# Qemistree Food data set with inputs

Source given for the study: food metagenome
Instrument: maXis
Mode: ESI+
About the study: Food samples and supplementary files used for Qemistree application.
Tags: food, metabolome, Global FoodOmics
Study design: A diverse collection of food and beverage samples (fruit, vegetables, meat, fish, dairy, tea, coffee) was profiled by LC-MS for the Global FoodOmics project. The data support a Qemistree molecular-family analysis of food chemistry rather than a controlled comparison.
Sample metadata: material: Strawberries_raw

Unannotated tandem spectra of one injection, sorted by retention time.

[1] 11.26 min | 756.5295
large, over 20% at m/z 756.5289.
small, up to 20% at m/z 115.1105 / 173.1543 / 184.0708 / 231.1920 / 371.2388.

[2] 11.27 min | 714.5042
large, over 20% at m/z 573.4890 / 574.4922.
small, up to 20% at m/z 107.0859 / 109.1035 / 121.1013 / 239.2326 / 304.2649 / 313.2722 / 575.5012 / 711.4367 / 711.8234 / 712.1435 / 712.4404 / 712.4930 / 713.0028.

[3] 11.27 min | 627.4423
large, over 20% at m/z 624.0361 / 624.3823.
small, up to 20% at m/z 174.0755 / 204.0934 / 313.2054 / 365.1083 / 389.2528 / 409.2723 / 438.2864 / 447.2935 / 496.3285 / 505.3457 / 525.3593 / 542.0092 / 583.4233 / 621.4230 / 625.0355 / 625.3082.

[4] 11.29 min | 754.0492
large, over 20% at m/z 115.1125 / 148.9992 / 173.1551 / 214.1620 / 231.1950 / 751.5200 / 752.5269.

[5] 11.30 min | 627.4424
large, over 20% at m/z 624.0338.
small, up to 20% at m/z 115.9648 / 203.0914 / 313.1982 / 389.2547 / 429.2909 / 438.2876 / 447.2958 / 479.9916 / 542.0168 / 554.3799 / 563.3774 / 621.4206 / 623.0298 / 624.3823 / 625.0389 / 625.3141 / 625.3853.

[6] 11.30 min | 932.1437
large, over 20% at m/z 930.6202 / 932.1425.
small, up to 20% at m/z 117.0934 / 505.3397 / 762.5079 / 767.4567.

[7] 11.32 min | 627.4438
large, over 20% at m/z 624.0345 / 624.3828 / 625.0393.
small, up to 20% at m/z 117.0921 / 409.7671 / 438.7970 / 447.2936 / 467.3109 / 478.0050 / 496.3329 / 505.3377 / 542.0046 / 613.0689 / 623.0230 / 625.3024 / 625.3961.

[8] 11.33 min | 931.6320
large, over 20% at m/z 931.6365.
small, up to 20% at m/z 365.1037 / 417.2481 / 475.2864 / 505.3421 / 533.3371 / 591.3696 / 649.4099 / 707.4506 / 708.4697 / 762.4977 / 763.5114 / 765.4976 / 767.4582 / 768.4652 / 928.1309 / 928.6356 / 929.6377.

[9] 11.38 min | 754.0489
large, over 20% at m/z 115.1086 / 173.1534 / 203.0512 / 751.5137.

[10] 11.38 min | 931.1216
large, over 20% at m/z 931.1201.
small, up to 20% at m/z 244.1649 / 365.1066 / 475.2837 / 533.3326 / 591.3662 / 649.4044 / 762.5029 / 767.4579 / 823.5419 / 880.6063 / 881.1072.

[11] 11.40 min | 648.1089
large, over 20% at m/z 337.1048 / 648.1066.
small, up to 20% at m/z 338.1082 / 365.1094 / 505.3311.

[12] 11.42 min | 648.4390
large, over 20% at m/z 337.1055 / 648.4418.
small, up to 20% at m/z 117.0928 / 338.1087 / 447.2903 / 467.3080 / 496.3347 / 505.3318 / 563.3735.

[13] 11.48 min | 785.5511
large, over 20% at m/z 785.5502.
small, up to 20% at m/z 115.1129 / 173.1533 / 184.0735 / 185.0779 / 186.0766 / 214.1551 / 231.1932 / 597.4873 / 598.4948 / 659.4149 / 782.5557 / 783.4427 / 783.5366 / 783.8969.

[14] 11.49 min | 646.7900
large, over 20% at m/z 233.1743 / 313.2047 / 337.1081 / 380.2480 / 389.2480 / 409.2711 / 447.2914 / 467.3033 / 496.3285 / 505.3307 / 525.3507 / 621.4210.
small, up to 20% at m/z 365.1045 / 438.2947 / 563.3860.

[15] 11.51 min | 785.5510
large, over 20% at m/z 785.5500.
small, up to 20% at m/z 115.1113 / 173.1545 / 184.0736 / 185.0781 / 185.1360 / 214.1483 / 231.1968 / 365.1079 / 371.2407 / 597.4874 / 598.4866 / 781.5673 / 782.5432 / 783.4451 / 783.5385 / 783.8726.

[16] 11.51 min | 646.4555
large, over 20% at m/z 313.2000 / 337.1161 / 380.2441 / 380.7379 / 389.2461 / 429.2880 / 438.2871 / 438.7880 / 447.2900 / 467.3043 / 467.8101 / 505.3331 / 525.3480 / 563.3788 / 621.4167 / 632.0836 / 632.4155 / 643.4546.

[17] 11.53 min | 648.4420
large, over 20% at m/z 648.4414.
small, up to 20% at m/z 337.1045 / 371.2403 / 380.2464 / 389.2544 / 409.2742 / 438.2884 / 447.2922 / 467.3059 / 496.3299 / 496.8351 / 505.3408 / 525.3542 / 563.3790 / 621.4175 / 632.0865 / 632.4230 / 632.7574.

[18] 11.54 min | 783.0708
large, over 20% at m/z 184.0741.
small, up to 20% at m/z 173.1562 / 185.0785 / 597.4892 / 780.5547 / 781.5530.

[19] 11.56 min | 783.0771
large, over 20% at m/z 184.0745.
small, up to 20% at m/z 173.1556 / 185.0782 / 780.5598 / 781.5575.

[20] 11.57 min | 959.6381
large, over 20% at m/z 959.6407.
small, up to 20% at m/z 87.0450 / 117.0976 / 157.1161 / 200.1215 / 233.1747 / 389.2531 / 417.2507 / 621.4248 / 649.4174 / 707.4467 / 823.5353 / 957.1703.

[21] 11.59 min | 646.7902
large, over 20% at m/z 337.1040 / 409.2594 / 438.2824 / 496.3339 / 525.3619 / 563.3829 / 621.4220 / 644.4379.

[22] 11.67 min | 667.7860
large, over 20% at m/z 667.7891.
small, up to 20% at m/z 409.2680 / 613.4824.

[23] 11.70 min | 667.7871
large, over 20% at m/z 667.7876.
small, up to 20% at m/z 117.0898 / 215.1442 / 438.2931 / 447.2937 / 467.3115 / 646.4209 / 651.4241 / 651.7773 / 665.5353.

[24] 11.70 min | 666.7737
large, over 20% at m/z 666.7686.
small, up to 20% at m/z 313.2003 / 371.2357 / 467.3189 / 591.3846 / 651.7645 / 652.1165.

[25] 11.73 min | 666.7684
large, over 20% at m/z 666.7690.
small, up to 20% at m/z 279.0018 / 365.1086 / 389.2475 / 390.2584 / 409.2655 / 423.2635 / 438.7945 / 447.2851 / 468.3112 / 563.3955 / 621.4207 / 652.1135 / 663.4580.

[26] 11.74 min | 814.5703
large, over 20% at m/z 814.5707.
small, up to 20% at m/z 115.1120 / 117.0900 / 173.1565 / 231.1947 / 365.1055 / 429.2798.

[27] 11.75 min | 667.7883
large, over 20% at m/z 667.7874.
small, up to 20% at m/z 215.1472 / 389.2578 / 409.2725 / 409.7693 / 417.2473 / 447.2963 / 505.3246 / 617.4240 / 651.4348 / 651.7687 / 652.1040 / 665.4186.

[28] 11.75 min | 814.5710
large, over 20% at m/z 814.5695.
small, up to 20% at m/z 115.1113 / 173.1549 / 214.1574 / 243.1733.

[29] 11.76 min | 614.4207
large, over 20% at m/z 614.4188.
small, up to 20% at m/z 611.3890 / 611.8931 / 612.4111 / 612.9089.

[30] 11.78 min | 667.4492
large, over 20% at m/z 667.4517.
small, up to 20% at m/z 87.0427 / 351.2336 / 380.2504 / 389.2511 / 409.2675 / 447.2940 / 467.3154 / 467.8070 / 496.3322 / 505.3426 / 506.3436 / 554.3638 / 554.8725 / 563.3824 / 621.4061 / 651.4323 / 652.1052.

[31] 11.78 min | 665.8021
large, over 20% at m/z 389.2526 / 409.2747 / 429.2845 / 438.7983 / 447.2943 / 496.3328 / 505.3320 / 525.8507 / 533.3276 / 563.3726 / 607.3880 / 621.4047 / 651.4314 / 651.7750 / 662.7738 / 663.4655.

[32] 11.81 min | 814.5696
large, over 20% at m/z 814.5701.
small, up to 20% at m/z 115.1096 / 173.1539 / 185.1359 / 231.1987 / 812.5989.

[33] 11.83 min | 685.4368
large, over 20% at m/z 685.4368.
small, up to 20% at m/z 685.6209.

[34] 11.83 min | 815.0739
large, over 20% at m/z 815.0729.
small, up to 20% at m/z 115.1133 / 150.1027 / 151.0906 / 152.1207 / 173.1551 / 214.1563 / 231.1936 / 243.1764 / 369.2603 / 813.5089.

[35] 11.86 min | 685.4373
large, over 20% at m/z 685.4369.

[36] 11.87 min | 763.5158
large, over 20% at m/z 101.0716.
small, up to 20% at m/z 102.0733 / 120.9674 / 164.0068 / 323.1956 / 365.1063 / 607.3972 / 621.4913 / 719.4541 / 761.4658 / 763.5084.

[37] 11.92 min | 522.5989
large, over 20% at m/z 522.5982.
small, up to 20% at m/z 365.1059 / 381.3292.

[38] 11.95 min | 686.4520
large, over 20% at m/z 686.4513.
small, up to 20% at m/z 423.2657 / 591.3797 / 670.7813 / 671.1141 / 683.3785.

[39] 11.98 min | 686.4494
large, over 20% at m/z 686.4507.
small, up to 20% at m/z 365.1051 / 467.3167 / 475.2878 / 481.3121 / 633.4339 / 670.7914.

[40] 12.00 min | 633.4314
large, over 20% at m/z 633.4311.
small, up to 20% at m/z 631.3967.

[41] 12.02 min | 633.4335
large, over 20% at m/z 633.4313.
small, up to 20% at m/z 131.1059.

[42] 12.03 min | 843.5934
large, over 20% at m/z 843.5916.
small, up to 20% at m/z 117.0949 / 173.1544 / 231.1969 / 615.4904.

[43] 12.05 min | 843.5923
large, over 20% at m/z 843.5900.
small, up to 20% at m/z 115.1130 / 173.1536 / 185.1354 / 214.1538 / 231.1995 / 365.1039 / 664.6214.

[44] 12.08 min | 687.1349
large, over 20% at m/z 687.1342.
small, up to 20% at m/z 157.1228 / 351.2248 / 438.2900 / 438.7947 / 447.2944 / 467.3170 / 468.3072 / 505.3355 / 525.3466 / 533.3341 / 621.4069 / 670.7755 / 671.1269 / 679.4673 / 685.4413.

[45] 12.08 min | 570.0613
large, over 20% at m/z 570.0571 / 570.3934.

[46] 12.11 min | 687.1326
large, over 20% at m/z 687.1349.
small, up to 20% at m/z 389.2525 / 438.2924 / 467.3095 / 563.3757 / 670.7852 / 671.1198 / 685.4410.

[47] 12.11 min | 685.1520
large, over 20% at m/z 273.1892 / 380.2463 / 389.2489 / 438.2897 / 438.7806 / 467.3061 / 563.3701 / 615.4986 / 616.5087 / 621.4240 / 679.4752 / 682.1298 / 682.3973 / 683.3818.

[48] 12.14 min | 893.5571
large, over 20% at m/z 539.2430 / 540.2463 / 615.2574 / 893.5562.
small, up to 20% at m/z 541.2477 / 583.2333 / 614.2504 / 616.2595 / 617.2642 / 843.5938 / 844.0979 / 844.6012.

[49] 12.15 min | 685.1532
large, over 20% at m/z 615.4947 / 616.4991.
small, up to 20% at m/z 389.2477 / 438.2910 / 447.2990 / 617.5000 / 682.1287 / 682.7946.

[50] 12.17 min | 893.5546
large, over 20% at m/z 539.2435 / 540.2458 / 615.2581 / 893.5545.
small, up to 20% at m/z 541.2495 / 583.2356 / 614.2546 / 616.2622 / 844.0991.

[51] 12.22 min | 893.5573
large, over 20% at m/z 539.2426 / 540.2459 / 615.2592 / 893.5549.
small, up to 20% at m/z 541.2470 / 583.2324 / 614.2572 / 616.2610.

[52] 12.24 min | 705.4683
large, over 20% at m/z 705.4679.
small, up to 20% at m/z 690.4642 / 690.8026.

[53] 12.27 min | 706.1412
large, over 20% at m/z 706.1362.
small, up to 20% at m/z 481.3077 / 641.5067 / 652.7758 / 690.1229 / 690.4653 / 704.5075.

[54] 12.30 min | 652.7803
large, over 20% at m/z 337.1072 / 652.7784.
small, up to 20% at m/z 338.1115 / 636.6032.

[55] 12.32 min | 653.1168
large, over 20% at m/z 337.1053 / 653.1133.
small, up to 20% at m/z 131.1086 / 280.2644 / 338.1070.

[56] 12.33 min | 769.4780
large, over 20% at m/z 769.4757.
small, up to 20% at m/z 170.9792 / 325.2113 / 326.2131 / 467.2572 / 468.2642 / 489.2371 / 490.2452 / 767.4553.

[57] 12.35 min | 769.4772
large, over 20% at m/z 769.4744.
small, up to 20% at m/z 170.9800 / 323.2011 / 325.2115 / 326.2132 / 467.2481 / 468.2538 / 489.2361 / 490.2407 / 767.4572.

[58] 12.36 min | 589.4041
large, over 20% at m/z 587.5445 / 589.4047.

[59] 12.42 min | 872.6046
large, over 20% at m/z 593.2772 / 872.6084.
small, up to 20% at m/z 115.1131 / 173.1531 / 174.1571 / 214.1574 / 231.1926 / 533.2612 / 534.2574 / 592.2691 / 594.2825 / 595.2765 / 802.5264 / 870.1020 / 870.1376.

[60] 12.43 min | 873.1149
large, over 20% at m/z 593.2764 / 871.5742 / 873.1141.
small, up to 20% at m/z 115.1119 / 173.1538 / 533.2544 / 534.2560 / 592.2686 / 593.1630 / 594.2812 / 595.2760.

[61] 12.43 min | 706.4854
large, over 20% at m/z 706.4850.
small, up to 20% at m/z 365.1385 / 380.2470 / 400.2587 / 438.2874 / 496.3218 / 704.5037.

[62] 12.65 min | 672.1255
large, over 20% at m/z 672.1267.
small, up to 20% at m/z 131.1082 / 581.5934 / 668.4068 / 669.4297 / 669.9331 / 670.4426.

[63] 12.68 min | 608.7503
large, over 20% at m/z 608.7531 / 609.0867.

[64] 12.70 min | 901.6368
large, over 20% at m/z 901.6305.
small, up to 20% at m/z 173.1530 / 231.1971.

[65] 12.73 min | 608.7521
large, over 20% at m/z 608.7525.
small, up to 20% at m/z 173.1633 / 605.4252.

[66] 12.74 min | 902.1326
large, over 20% at m/z 902.1336.
small, up to 20% at m/z 115.1120 / 173.1523 / 185.1357 / 231.1946 / 301.2168 / 899.1414.

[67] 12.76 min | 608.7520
large, over 20% at m/z 608.7531 / 609.0876.
small, up to 20% at m/z 608.6745 / 608.9323 / 608.9745.

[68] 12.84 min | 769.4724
large, over 20% at m/z 769.4756.
small, up to 20% at m/z 170.9794 / 325.2122 / 326.2142 / 467.2546 / 468.2542 / 489.2331 / 490.2383 / 599.5121 / 767.4573.

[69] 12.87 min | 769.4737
large, over 20% at m/z 769.4747.
small, up to 20% at m/z 170.9804 / 211.0132 / 325.2109 / 326.2174 / 433.2095 / 467.2514 / 468.2595 / 489.2375 / 490.2348 / 599.5132 / 767.4472.

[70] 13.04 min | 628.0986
large, over 20% at m/z 628.1006.
small, up to 20% at m/z 625.0394 / 625.3148 / 625.3742 / 626.4325.
